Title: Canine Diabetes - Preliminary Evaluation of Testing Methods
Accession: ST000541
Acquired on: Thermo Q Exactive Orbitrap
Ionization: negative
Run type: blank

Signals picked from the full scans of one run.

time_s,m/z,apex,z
36,221.800,4.3e4,-
36,250.942,3.7e4,-
36,225.796,3.6e4,-
36,110.943,3.2e4,-
36,100.988,8.8e4,-
36,255.822,3.9e4,-
36,186.917,3.0e4,-
36,180.881,4.0e4,-
36,524.863,3.3e4,-
36,108.935,3.2e4,-
37,328.908,4.5e4,-
37,352.931,3.2e4,-
37,89.075,1.1e5,-
37,88.899,8.8e4,-
37,257.819,3.2e4,-
37,344.880,7.7e4,-
37,286.934,5.8e4,-
37,232.914,4.3e4,-
37,230.899,2.4e4,-
38,125.900,1.1e5,-
38,284.918,9.8e4,-
38,254.885,6.4e4,-
38,440.886,6.0e4,-
38,530.879,5.5e4,-
38,182.921,4.0e4,-
38,166.908,3.0e4,-
38,456.858,2.4e4,-
38,208.947,5.5e4,-
38,396.896,4.3e4,-
38,298.887,3.4e4,-
38,74.961,3.2e4,-
38,642.858,3.0e4,-
38,276.934,2.7e4,-
38,436.877,2.6e4,-
38,326.903,1.0e5,-
38,138.965,9.1e4,-
38,211.981,8.1e4,-
38,254.927,6.9e4,-
38,306.901,6.2e4,-
38,186.002,5.0e4,-
38,282.921,3.3e4,-
38,300.903,2.9e4,-
38,116.934,1.5e5,-
38,378.888,1.3e5,-
38,512.879,9.0e4,-
38,392.877,6.5e4,-
38,238.913,6.4e4,-
38,558.884,5.9e4,-
38,232.944,5.8e4,-
38,438.864,3.9e4,-
38,442.871,3.7e4,-
38,368.889,2.8e4,-
38,205.867,2.5e4,-
38,127.897,2.4e4,-
39,394.891,1.4e5,1
39,514.896,1.1e5,-
39,578.871,1.1e5,-
39,184.970,1.0e5,-
39,140.981,6.5e4,-
39,646.857,6.1e4,-
39,362.920,5.4e4,-
39,370.875,4.6e4,-
39,582.886,4.3e4,-
39,97.012,3.3e4,-
39,274.940,3.3e4,-
39,786.816,3.2e4,-
39,296.890,2.7e4,-
39,164.999,2.6e4,-
39,754.835,2.5e4,-
39,666.844,2.5e4,-
39,630.884,2.4e4,-
39,446.875,1.6e5,1
39,724.873,1.6e5,1
39,292.951,1.5e5,-
39,584.866,1.4e5,1
39,400.909,1.4e5,-
39,654.870,1.4e5,1
39,490.866,1.3e5,-
39,652.854,1.1e5,1
39,444.891,1.1e5,-
39,358.948,9.1e4,1
39,792.860,8.2e4,-
39,372.892,7.0e4,-
39,582.850,7.0e4,-
39,760.852,6.0e4,-
39,552.870,5.6e4,-
39,788.830,4.4e4,-
39,167.991,4.4e4,-
39,576.852,4.2e4,-
39,782.828,4.1e4,-
39,445.869,3.8e4,-
39,650.833,3.4e4,-
39,736.809,3.3e4,-
39,644.836,3.1e4,-
39,598.854,2.9e4,-
39,232.987,2.9e4,-
39,506.848,2.8e4,-
39,289.950,2.7e4,-
39,668.830,2.5e4,-
39,253.990,2.5e4,-
